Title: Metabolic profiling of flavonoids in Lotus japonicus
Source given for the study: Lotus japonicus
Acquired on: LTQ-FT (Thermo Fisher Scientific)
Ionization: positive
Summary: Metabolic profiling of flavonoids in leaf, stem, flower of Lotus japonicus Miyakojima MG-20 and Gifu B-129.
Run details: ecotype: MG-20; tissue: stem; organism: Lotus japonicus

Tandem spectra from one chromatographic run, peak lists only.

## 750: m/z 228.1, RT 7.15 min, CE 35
169.0: 100
170.1: 10

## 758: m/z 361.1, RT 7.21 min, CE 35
185.0: 7
198.9: 53
199.9: 8
222.9: 10
227.9: 6
244.0: 4
246.2: 6
253.0: 3
258.1: 3
258.9: 10
260.1: 4
270.0: 100
271.0: 19
278.1: 4
279.1: 4
285.9: 8
286.4: 9
286.9: 5
293.6: 6
294.0: 20
294.9: 6
306.9: 4
314.1: 5
324.1: 39
324.7: 17
324.9: 16
325.1: 13
326.1: 6
330.2: 5
341.5: 5
342.1: 25
342.8: 24
343.1: 22
344.1: 4
350.6: 6
351.8: 9

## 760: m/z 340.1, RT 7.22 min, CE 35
156.9: 11
170.8: 11
174.9: 60
175.9: 4
188.9: 40
189.9: 4
286.9: 19
304.1: 7
304.7: 23
321.9: 100
322.9: 15

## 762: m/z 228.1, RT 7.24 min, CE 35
169.0: 100
170.0: 10

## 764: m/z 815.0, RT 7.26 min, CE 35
241.9: 13
243.9: 4
343.9: 12
345.9: 22
347.8: 4
348.0: 5
437.9: 75
438.9: 17
439.9: 100
440.9: 12
441.9: 15
455.4: 7
455.8: 4
456.6: 4
457.6: 8
457.9: 4
491.8: 4
531.9: 14
532.7: 5
533.8: 14
535.8: 5
551.8: 5
616.9: 8
618.8: 11
652.3: 5
653.0: 4
654.1: 4
664.9: 4
716.9: 6
718.2: 3
719.5: 4
720.8: 4
738.5: 4
767.9: 4
768.7: 4
777.5: 5

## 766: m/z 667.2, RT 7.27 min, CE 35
290.0: 20
291.0: 4
292.0: 5
327.0: 7
345.1: 100
346.0: 3
363.1: 3
562.9: 3

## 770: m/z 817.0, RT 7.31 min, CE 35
242.0: 7
243.9: 5
343.8: 8
344.0: 8
345.9: 18
347.8: 8
437.9: 38
438.9: 11
439.9: 100
440.9: 13
441.9: 47
442.9: 5
443.8: 5
455.5: 3
457.4: 7
457.7: 8
532.0: 5
533.9: 13
535.9: 5
619.0: 5

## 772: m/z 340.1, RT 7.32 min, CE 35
156.9: 9
170.9: 8
174.8: 55
175.9: 4
188.9: 28
189.9: 3
286.9: 12
298.9: 4
299.9: 3
303.9: 5
304.1: 5
304.7: 20
321.0: 4
321.9: 100
322.9: 13

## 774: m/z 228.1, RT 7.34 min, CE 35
169.0: 100
170.0: 10

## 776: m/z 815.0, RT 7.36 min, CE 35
242.0: 9
244.2: 3
341.9: 6
343.9: 17
344.8: 4
346.0: 14
348.0: 5
437.9: 90
438.8: 13
439.0: 12
439.9: 100
440.9: 9
441.9: 25
455.4: 6
457.1: 5
457.5: 7
531.8: 12
532.0: 13
533.9: 15
616.8: 4
617.1: 7
618.0: 4
618.9: 5
619.2: 4
738.6: 3
795.2: 4

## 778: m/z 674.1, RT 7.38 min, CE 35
233.1: 51
234.1: 8
295.0: 10
297.0: 100
298.0: 20
298.9: 32
299.9: 4
314.5: 5
314.8: 5
437.9: 12
438.9: 4
439.9: 29
440.9: 5
441.9: 8
456.6: 3
539.8: 5
540.8: 4
629.6: 3

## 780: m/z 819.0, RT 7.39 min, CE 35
241.9: 7
243.9: 5
343.9: 7
345.9: 15
347.8: 11
437.9: 17
438.7: 4
439.0: 3
439.8: 100
440.9: 17
441.8: 78
442.9: 11
443.9: 18
444.9: 3
457.6: 7
459.4: 9
531.9: 5
533.8: 11
534.9: 4
535.8: 13
619.0: 5
621.0: 6
683.7: 4

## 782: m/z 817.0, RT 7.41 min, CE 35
242.0: 8
244.0: 5
343.9: 13
345.9: 17
346.9: 3
347.8: 8
437.9: 43
438.8: 8
439.8: 100
440.9: 21
441.8: 40
442.9: 5
443.9: 5
457.5: 7
531.9: 5
533.9: 15
535.9: 9
619.1: 7
620.1: 3

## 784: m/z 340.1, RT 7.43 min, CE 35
144.1: 4
156.9: 8
171.0: 7
174.9: 52
175.9: 4
188.9: 29
279.0: 3
287.0: 11
292.9: 4
294.9: 10
298.0: 3
298.9: 9
299.9: 5
303.9: 6
304.6: 17
307.9: 5
320.9: 19
322.0: 100
322.8: 18
323.0: 16

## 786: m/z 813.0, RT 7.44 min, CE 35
241.9: 9
343.9: 18
345.9: 6
437.9: 100
438.9: 7
439.9: 45
455.2: 5
455.5: 5
455.8: 6
457.6: 4
531.9: 10
533.9: 7
617.0: 5
619.0: 4
619.3: 3
666.7: 6
678.7: 3
679.6: 4
680.3: 12
680.7: 17
681.4: 8
722.7: 3
723.2: 6
723.5: 6
728.8: 4
736.2: 10
737.2: 57
737.7: 18
738.2: 9
738.8: 3
788.8: 14
789.7: 4
794.7: 4
802.7: 20
803.3: 7

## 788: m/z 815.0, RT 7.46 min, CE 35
241.9: 12
243.8: 5
341.9: 4
343.8: 14
345.9: 18
347.8: 4
403.9: 3
437.9: 89
438.9: 18
439.9: 100
440.9: 12
441.9: 27
455.5: 8
456.9: 3
457.6: 7
531.9: 10
533.9: 11
535.8: 3
616.9: 7
618.9: 7

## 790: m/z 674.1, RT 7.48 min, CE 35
231.0: 4
233.1: 45
234.0: 7
234.2: 9
295.0: 7
296.0: 4
297.0: 100
298.0: 26
299.0: 50
300.0: 4
314.8: 5
316.5: 3
437.8: 9
438.8: 5
439.8: 34
440.8: 5
441.0: 4
441.8: 11
457.4: 5
479.0: 4
539.8: 6
540.7: 4
541.0: 3
654.7: 4

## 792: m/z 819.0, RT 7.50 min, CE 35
242.0: 7
244.0: 6
343.8: 6
345.9: 17
347.0: 3
347.9: 17
437.9: 20
438.9: 4
439.9: 100
440.9: 21
441.9: 86
442.9: 15
443.9: 18
457.2: 4
457.5: 5
459.1: 5
459.5: 5
533.8: 13
534.0: 12
534.9: 5
535.8: 12
536.9: 4
618.8: 5
619.0: 5
621.0: 6

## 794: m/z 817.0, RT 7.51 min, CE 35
241.9: 7
242.1: 7
244.0: 4
343.9: 13
345.9: 17
346.9: 3
347.9: 11
437.9: 38
438.9: 9
439.9: 100
440.9: 23
441.9: 50
442.9: 6
443.9: 6
455.4: 3
457.4: 8
457.7: 5
459.4: 4
532.0: 6
533.9: 15
534.9: 5
535.6: 5
535.8: 4
536.0: 4
618.9: 9
619.2: 4

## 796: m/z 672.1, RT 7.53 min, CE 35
233.1: 35
234.1: 5
295.0: 8
297.0: 100
297.9: 8
298.9: 20
314.0: 3
314.4: 4
314.6: 8
437.9: 20
439.0: 6
439.7: 24
439.9: 23
537.7: 4
538.7: 3
558.7: 6
572.8: 3
604.9: 4

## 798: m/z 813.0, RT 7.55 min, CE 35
241.9: 10
242.1: 9
341.9: 8
343.8: 19
345.9: 11
437.8: 100
438.9: 8
439.9: 63
455.1: 4
455.4: 8
455.6: 5
457.0: 4
457.5: 6
531.8: 14
533.8: 7
533.9: 7
617.0: 5
619.0: 5
666.5: 8
679.8: 6
680.3: 12
680.7: 15
680.9: 17
681.2: 11
681.7: 4
723.3: 13
736.3: 7
736.7: 14
737.3: 60
738.1: 8
738.3: 8
788.5: 4
788.7: 16
789.3: 5
802.8: 23
803.3: 4

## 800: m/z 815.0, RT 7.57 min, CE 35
242.0: 10
243.9: 4
244.1: 4
341.9: 3
343.9: 15
345.9: 17
347.9: 7
437.9: 60
438.9: 16
439.9: 100
440.9: 15
441.8: 26
455.6: 4
457.4: 8
459.4: 4
459.7: 4
531.9: 9
533.9: 14
549.8: 3
617.0: 4
617.8: 4
618.9: 7
619.1: 6
619.9: 4
621.0: 6

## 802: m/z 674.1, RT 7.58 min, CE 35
233.1: 48
234.1: 8
295.1: 12
297.0: 100
298.0: 23
299.0: 38
299.9: 4
314.6: 4
316.9: 4
437.8: 10
439.0: 4
439.9: 23
440.8: 4
441.8: 8
538.6: 3
538.9: 3
539.7: 4

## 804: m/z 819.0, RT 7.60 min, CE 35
241.9: 8
243.7: 4
244.0: 6
343.8: 5
344.0: 6
345.8: 17
346.9: 4
347.7: 16
347.9: 16
349.7: 3
437.9: 21
439.8: 100
440.9: 19
441.9: 79
442.9: 15
443.9: 18
457.2: 3
457.5: 6
459.2: 4
459.4: 6
533.9: 11
535.8: 16
538.0: 3
619.1: 5
621.0: 5
722.7: 4

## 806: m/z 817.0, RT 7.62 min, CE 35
241.9: 8
242.1: 8
243.9: 5
344.0: 11
345.9: 15
346.9: 3
347.9: 13
349.9: 3
437.9: 34
438.9: 12
439.8: 100
440.8: 19
441.8: 53
442.8: 5
443.8: 6
457.4: 10
459.6: 6
532.0: 3
533.6: 5
533.9: 12
534.9: 5
535.8: 6
618.9: 4
620.0: 4
621.0: 3
682.8: 3

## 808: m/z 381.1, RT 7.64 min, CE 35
201.9: 9
219.0: 100
220.1: 9
275.9: 3
311.8: 79
312.8: 12
313.9: 10
335.9: 18
362.9: 12

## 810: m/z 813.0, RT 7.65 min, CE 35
242.0: 12
343.9: 19
346.0: 11
437.9: 100
438.9: 14
439.9: 61
455.6: 8
456.0: 4
457.3: 6
457.7: 4
532.0: 15
533.1: 4
533.9: 13
617.0: 8
618.8: 4
666.8: 7
679.7: 5
680.2: 12
680.7: 17
681.3: 6
722.3: 4
722.8: 6
723.3: 7
736.3: 11
736.8: 20
737.3: 85
737.8: 26
738.3: 7
788.7: 15
789.1: 6
789.4: 6
793.9: 5
794.2: 4
802.2: 5
802.8: 31
803.3: 4

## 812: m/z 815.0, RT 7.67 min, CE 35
242.0: 8
243.9: 5
341.9: 5
343.8: 21
345.9: 17
347.8: 4
348.0: 3
437.9: 71
438.9: 16
439.9: 100
440.9: 14
441.9: 23
455.5: 6
457.3: 7
457.8: 4
531.9: 9
532.9: 5
533.9: 14
617.0: 5
618.9: 7
620.9: 3
746.9: 3

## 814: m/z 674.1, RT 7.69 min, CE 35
233.1: 48
234.0: 9
295.0: 10
296.9: 100
298.0: 18
299.0: 54
300.0: 4
314.6: 3
315.8: 4
316.5: 3
345.9: 3
437.9: 7
438.9: 7
439.9: 33
440.8: 4
441.0: 5
441.8: 9
539.8: 5
540.7: 5
541.0: 4
570.8: 4
629.0: 3

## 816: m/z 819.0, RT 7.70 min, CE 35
242.0: 8
244.0: 7
343.9: 7
345.9: 19
347.8: 15
437.9: 20
438.9: 5
439.8: 100
440.9: 19
441.9: 78
442.9: 11
443.7: 12
443.9: 13
457.2: 5
457.6: 4
459.1: 4
459.6: 5
533.8: 13
534.9: 4
535.8: 9
618.9: 6
621.0: 6

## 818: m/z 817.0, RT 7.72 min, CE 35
241.9: 12
243.9: 5
343.8: 11
345.9: 15
347.7: 3
347.9: 6
437.9: 33
438.8: 8
439.8: 100
440.9: 22
441.8: 47
443.0: 7
443.7: 4
444.0: 7
457.1: 5
457.5: 6
531.9: 4
533.9: 11
534.9: 5
535.9: 9
536.8: 4
619.0: 6
620.8: 3
621.0: 5
723.0: 4

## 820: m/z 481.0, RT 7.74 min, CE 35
438.9: 13
439.9: 100
440.9: 14
457.0: 4
457.5: 7

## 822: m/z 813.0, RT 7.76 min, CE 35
241.7: 7
241.9: 7
343.9: 14
344.1: 14
345.8: 11
437.9: 100
438.8: 11
439.9: 63
457.5: 7
531.8: 13
533.7: 7
617.0: 7
618.1: 5
619.1: 8
666.7: 16
667.3: 6
679.7: 8
680.2: 10
680.8: 35
681.3: 8
723.2: 13
723.6: 8
728.3: 6
736.1: 9
736.3: 15
736.7: 29
737.3: 93
737.8: 25
738.3: 13
788.7: 22
789.3: 12
793.8: 8
794.1: 8
802.4: 17
802.7: 39
803.3: 7

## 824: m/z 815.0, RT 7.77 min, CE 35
242.0: 9
244.0: 4
341.9: 4
343.9: 18
346.0: 18
437.9: 98
438.9: 16
439.9: 100
440.9: 9
441.9: 23
455.4: 8
457.5: 6
531.9: 10
533.9: 14
535.8: 4
617.0: 4
618.9: 6

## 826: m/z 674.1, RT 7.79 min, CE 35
233.1: 46
234.1: 11
295.0: 12
297.0: 100
298.0: 19
299.0: 57
300.0: 5
314.7: 4
437.9: 6
438.7: 3
439.1: 4
439.9: 31
440.9: 11
442.0: 15
525.0: 3
538.7: 6
539.6: 8
540.6: 9
540.9: 4
558.7: 3

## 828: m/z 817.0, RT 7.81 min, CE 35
242.0: 9
243.9: 6
343.9: 10
345.9: 18
347.8: 7
438.0: 45
438.9: 11
439.9: 100
440.9: 17
441.9: 42
442.9: 4
443.9: 4
457.5: 5
531.8: 6
533.9: 16
535.8: 7
617.0: 4
619.0: 6

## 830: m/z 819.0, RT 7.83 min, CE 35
241.9: 13
244.0: 9
343.9: 8
345.9: 17
347.8: 15
349.8: 4
438.0: 22
438.9: 5
439.9: 100
440.8: 23
441.9: 90
442.9: 14
443.9: 17
457.3: 4
457.5: 5
458.4: 3
459.0: 3
459.4: 7
531.9: 3
533.8: 18
534.9: 5
535.8: 11
537.8: 3
538.0: 3
619.1: 7
621.0: 8
683.9: 4
684.8: 4

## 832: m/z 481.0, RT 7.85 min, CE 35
438.8: 13
439.8: 100
440.8: 18
457.5: 11

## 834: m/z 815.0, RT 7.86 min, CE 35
241.9: 11
242.1: 8
244.0: 4
307.9: 4
341.8: 4
343.4: 4
343.9: 12
345.9: 12
346.2: 6
347.9: 4
348.1: 4
437.9: 81
438.9: 18
439.9: 100
440.9: 12
441.9: 27
455.1: 5
455.4: 6
455.5: 5
456.9: 4
457.3: 4
457.7: 6
459.5: 3
531.9: 12
533.0: 3
533.9: 18
534.9: 3
535.7: 3
536.1: 3
616.8: 5
617.1: 7
618.0: 4
618.7: 3
619.0: 5
680.6: 4
680.7: 4

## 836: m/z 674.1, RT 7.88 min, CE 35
231.0: 3
233.0: 48
234.1: 7
295.1: 10
297.0: 100
298.0: 15
299.0: 48
300.0: 4
314.7: 4
437.9: 10
438.9: 5
439.9: 34
440.8: 4
441.0: 3
441.9: 10
538.8: 5
539.8: 7
540.8: 7
